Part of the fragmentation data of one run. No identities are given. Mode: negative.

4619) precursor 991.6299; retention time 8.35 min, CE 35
105.8923;45 111.9150;45 112.9848;864 130.9316;46
146.8412;53 180.9721;187 253.0729;67 276.7799;69
306.9372;65 429.5179;71 795.6347;999 795.7092;100

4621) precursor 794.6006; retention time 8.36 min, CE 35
145.1890;125 148.8907;119 161.9756;117 197.9862;131
225.2174;143 728.7679;152 744.6080;999

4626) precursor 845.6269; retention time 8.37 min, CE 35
163.9840;41 167.8152;46 168.0419;140 234.1303;45
251.8674;42 265.9983;46 268.0897;43 481.2812;43
520.9453;49 534.3744;49 717.4303;45 796.6381;999

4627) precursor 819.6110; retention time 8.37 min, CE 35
168.0417;124 769.6187;999

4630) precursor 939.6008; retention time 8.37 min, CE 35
101.1349;176 112.9848;821 144.0721;251 743.6061;469
761.4202;999 795.6366;971

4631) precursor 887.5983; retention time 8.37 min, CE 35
102.9560;488 122.9116;192 141.0052;203 178.8085;228
184.1387;196 204.7888;243 264.1809;246 295.3127;292
309.0481;280 419.7667;260 568.4099;322 606.5017;304
769.6190;999

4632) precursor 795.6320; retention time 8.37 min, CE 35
88.8712;201 88.9338;230 104.0906;252 114.8886;272
223.2113;408 285.1696;434 305.0844;474 333.2054;469
524.2234;506 531.7652;434 567.4799;551 743.6023;999

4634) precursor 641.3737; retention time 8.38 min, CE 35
92.0774;57 352.3427;61 386.8707;69 463.2717;356
464.2732;964 505.3186;224 506.3206;999 596.3707;981

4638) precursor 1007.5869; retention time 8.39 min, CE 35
112.9850;786 113.0130;610 117.8508;684 117.9015;563
123.9327;669 164.9747;696 287.8608;773 293.8595;871
306.1706;828 394.2389;848 394.2718;999

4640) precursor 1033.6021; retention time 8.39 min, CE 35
108.9578;121 112.9848;999 112.9884;155 148.0804;174
185.8096;176 343.1819;212 433.2017;284 751.7189;236

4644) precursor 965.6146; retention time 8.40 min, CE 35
112.9849;999 121.9127;87 168.0144;103 180.9714;128
229.9313;141 275.3466;114 652.8160;138 769.6191;919

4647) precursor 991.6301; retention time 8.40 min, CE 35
104.9511;120 105.9130;108 111.0880;103 112.9849;907
115.8559;110 140.0430;138 146.1075;140 157.0926;147
180.9721;327 195.0197;189 300.9092;158 352.2607;180
381.3802;218 423.2006;203 714.2103;178 721.0593;228
795.6353;999

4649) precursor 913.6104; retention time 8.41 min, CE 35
94.8819;59 102.9561;129 134.9633;70 277.2519;99
446.4309;99 526.4078;113 571.8566;131 585.1502;122
740.0186;105 760.5283;118 769.6208;162 777.5456;194
795.6345;188 867.5980;999

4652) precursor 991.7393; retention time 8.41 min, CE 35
111.1157;83 112.9848;999 144.1551;98 146.1912;109
165.8134;108 180.9724;140 426.7195;145 625.3613;150
795.6340;710 833.8615;167

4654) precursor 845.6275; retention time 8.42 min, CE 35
89.9749;48 168.0419;199 178.8195;78 264.2059;93
668.9052;102 796.6373;999

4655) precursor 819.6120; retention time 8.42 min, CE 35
168.0420;125 218.0468;57 664.3759;47 769.6194;999

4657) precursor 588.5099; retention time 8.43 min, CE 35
75.8987;592 112.9850;999 135.8781;639 136.0193;629
233.1717;670 245.8845;643 306.0276;593 366.7476;675
456.1265;701 576.2181;628

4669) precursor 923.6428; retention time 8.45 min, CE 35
99.8667;94 108.8804;111 110.1354;125 112.9849;999
126.0384;117 127.1166;116 141.0872;113 194.0787;131
212.1991;168 220.8566;185 490.7847;173 654.1195;186
795.5602;256 795.6361;969 844.3804;183 877.5164;187

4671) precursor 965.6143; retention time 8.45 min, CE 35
98.1206;152 112.9848;999 116.0577;215 143.9964;246
270.1481;321 284.6940;290 385.4084;329 483.6880;369
503.1913;340 614.1460;300 919.6826;426

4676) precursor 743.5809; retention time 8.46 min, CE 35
89.8818;159 95.0557;166 99.0567;161 100.0680;165
134.9604;241 187.1248;261 205.7631;283 234.2227;290
350.3025;274 491.7584;340 516.4713;353 697.3807;999

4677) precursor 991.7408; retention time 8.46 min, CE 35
104.0035;220 110.9302;191 112.9848;999 115.1239;195
149.0029;232 188.9508;273 310.3259;308 395.0047;308
459.9056;305 542.8552;338 555.5167;332 795.6381;329

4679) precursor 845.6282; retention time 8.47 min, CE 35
89.0587;103 93.1301;139 107.0898;126 108.1229;143
211.9629;240 796.5604;295 796.6406;999

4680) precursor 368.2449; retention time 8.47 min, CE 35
94.0805;249 115.8648;264 142.1344;296 199.0443;410
224.0757;999 268.0650;440 296.0963;477 314.3004;271
324.0916;971

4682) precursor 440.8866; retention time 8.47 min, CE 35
98.9971;83 146.9603;319 164.0711;74 173.8773;89
174.9550;999 181.1999;113 249.0107;81 304.9123;979
312.9593;85 388.0689;89

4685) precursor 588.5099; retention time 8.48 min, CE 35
77.0700;555 78.9219;483 112.9852;999 124.1168;544
195.0200;511 247.9743;524 316.9484;588 414.0402;566

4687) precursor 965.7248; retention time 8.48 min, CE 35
112.9849;999 234.8797;373 238.0330;440 281.2470;402
318.3752;359 337.3154;380 397.9508;380 866.8016;416

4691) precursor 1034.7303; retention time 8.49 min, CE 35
107.8885;92 109.8703;88 110.8759;100 161.9472;156
191.1466;155 625.3173;188 933.5917;220 989.7281;999

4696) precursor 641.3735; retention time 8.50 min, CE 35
84.0381;56 162.2025;56 209.2005;54 308.2473;52
355.8746;60 452.1686;60 463.2720;202 464.2734;721
505.3179;190 506.3207;710 556.3987;64 576.2253;57
580.3436;79 596.3700;999

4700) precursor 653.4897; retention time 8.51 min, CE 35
159.0981;999 189.9689;779 590.2283;923

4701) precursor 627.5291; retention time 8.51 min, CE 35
97.9603;999 98.9702;837 121.0817;823 293.1201;957

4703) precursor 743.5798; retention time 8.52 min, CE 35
116.1404;139 119.8737;152 131.0903;163 317.1221;214
543.0073;217 565.2876;321 697.3817;999

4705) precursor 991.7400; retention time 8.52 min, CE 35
112.9849;710 124.9160;500 127.9270;430 128.1106;421
136.0627;478 146.9878;530 147.0030;563 795.6370;999

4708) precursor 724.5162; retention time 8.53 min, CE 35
100.9336;887 115.9207;517 158.9756;999 397.8084;47
679.2482;43

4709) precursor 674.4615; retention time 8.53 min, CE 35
257.1535;45 261.1302;158 558.4088;999 674.4622;454

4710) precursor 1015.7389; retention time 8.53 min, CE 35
104.1039;509 106.9496;469 107.0543;470 114.0130;506
127.8316;583 127.8846;671 131.1683;695 131.9932;632
148.8429;677 161.0280;655 172.8385;738 180.1632;747
494.5778;934 861.4374;975 879.7233;999

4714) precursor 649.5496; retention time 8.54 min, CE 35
84.0085;984 175.2081;300 213.0920;281 246.1958;336
247.3067;249 308.2940;369 353.8376;337 549.8803;267
564.5336;999 577.5272;341 595.4882;384 631.2329;342

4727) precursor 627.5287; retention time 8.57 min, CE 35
85.9753;604 172.8803;767 426.3810;999 554.0011;705

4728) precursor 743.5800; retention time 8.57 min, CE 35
89.9088;193 91.9822;162 96.0223;163 107.8849;156
109.9658;171 110.0176;167 116.0558;147 144.9427;198
171.9469;295 198.0527;262 206.8914;247 265.0150;293
329.1799;263 374.2038;255 375.2000;270 388.1045;244
460.0627;285 697.3823;999

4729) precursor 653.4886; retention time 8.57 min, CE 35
133.1286;803 150.8237;999 204.7756;839 290.1277;918
435.6657;972 643.9771;953

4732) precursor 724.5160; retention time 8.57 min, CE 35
100.9336;799 115.9207;553 158.9756;999

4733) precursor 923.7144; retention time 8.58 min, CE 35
106.1225;399 112.9848;999 116.0014;416 139.1099;506
201.1134;637 209.9499;619 274.3041;765 342.3676;626
363.7807;647 405.4372;716 492.1803;772 674.5288;882
795.6392;973

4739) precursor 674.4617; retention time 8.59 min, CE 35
122.9164;42 249.1317;57 257.1525;51 261.1304;144
311.3413;41 379.8768;50 449.0151;47 558.4089;999
602.8481;48 674.4615;454

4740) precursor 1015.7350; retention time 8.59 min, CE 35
99.8885;405 104.0649;528 121.1530;545 227.7393;770
274.1364;825 324.8501;905 981.7896;999

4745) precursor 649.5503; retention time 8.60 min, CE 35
84.0086;999 89.8931;206 316.8589;245 394.3127;270
463.7736;254 508.4929;247 564.5344;623

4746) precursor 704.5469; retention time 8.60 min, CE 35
82.0037;153 139.0071;999 203.9013;197 301.7494;159
430.0599;143 527.5322;163 676.3327;163

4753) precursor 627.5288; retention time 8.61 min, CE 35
162.0540;852 221.7472;875 295.8212;799 449.1618;999

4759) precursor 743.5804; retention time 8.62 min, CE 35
96.8816;163 139.9155;233 265.7141;262 565.2836;301
668.4753;281 697.3800;999 736.6909;271

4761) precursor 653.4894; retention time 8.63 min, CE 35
114.8898;948 330.1397;881 339.8894;908 521.8848;999

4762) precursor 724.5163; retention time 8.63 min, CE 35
87.9973;78 100.9336;866 115.9208;495 149.9938;85
158.9757;999 190.1107;78 255.7699;78 329.7587;81
452.3226;78 616.1317;97 625.5770;80

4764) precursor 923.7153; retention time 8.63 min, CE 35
96.8917;362 102.0341;335 121.0064;399 531.5146;595
543.6541;595 613.2958;594 745.4025;999

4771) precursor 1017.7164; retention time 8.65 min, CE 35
112.9847;868 181.1910;771 181.9279;751 194.8549;717
762.4454;999 875.4119;959

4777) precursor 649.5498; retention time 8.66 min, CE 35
79.9995;853 210.7809;984 224.0226;902 334.7436;986
613.3947;999

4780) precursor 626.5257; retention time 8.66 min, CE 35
134.1684;776 157.8515;638 159.1672;999 203.9918;683
217.2192;870 223.1191;723 451.2968;703 530.5839;729
546.6013;776 556.5224;679

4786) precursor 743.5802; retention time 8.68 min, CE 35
135.8958;189 197.8537;211 285.2802;228 313.9656;273
565.2847;344 697.3796;999

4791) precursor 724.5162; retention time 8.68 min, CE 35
87.0056;697 100.9334;999 105.8486;922 227.8204;734
297.7187;788 320.7954;772 420.2600;876 516.5109;806
668.4567;761

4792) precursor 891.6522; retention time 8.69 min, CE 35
103.0202;443 103.9505;414 109.9787;433 124.9447;541
135.0038;530 149.8377;599 150.8429;620 157.0798;546
158.0857;592 166.9320;617 171.9279;658 173.1167;610
201.0842;779 207.0996;623 255.0217;732 340.0059;720
364.3591;815 374.3892;999 505.5027;731 506.5785;819

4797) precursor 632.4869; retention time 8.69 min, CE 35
356.2787;999

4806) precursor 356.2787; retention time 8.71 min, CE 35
84.9391;49 173.1499;50 174.9301;57 204.2414;50
344.7325;73 344.7584;60 356.2790;999

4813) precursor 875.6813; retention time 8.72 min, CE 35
110.9385;51 112.9851;104 159.8274;76 168.0418;153
501.7066;108 533.7788;102 570.9990;119 808.3932;86
815.6612;999

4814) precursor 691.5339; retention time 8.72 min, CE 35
628.5203;738 646.5310;999

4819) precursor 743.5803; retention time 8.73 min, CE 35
89.8770;162 117.8346;230 121.9074;249 133.9291;317
145.9606;242 165.0217;293 196.1535;314 221.1181;366
305.7709;342 363.7665;349 697.3798;999

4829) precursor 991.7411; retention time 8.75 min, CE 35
98.0565;444 122.9431;687 135.1445;663 144.0931;747
247.8555;999 307.7803;906 384.7575;962 869.9885;904
975.7541;974

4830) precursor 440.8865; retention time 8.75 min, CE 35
99.0590;63 139.0516;68 146.9603;264 174.9551;999
196.8089;64 264.8417;63 304.9124;597

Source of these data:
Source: Homo sapiens
Acquired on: Obitrap ID-X Tribrid
This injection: material: tibial bone; clinical group: deceased body donor; decomposition stage: Fresh; method: HILIC, negative ESI, metabolomics; time: 2-10 days (fresh, pre-placement)
Title: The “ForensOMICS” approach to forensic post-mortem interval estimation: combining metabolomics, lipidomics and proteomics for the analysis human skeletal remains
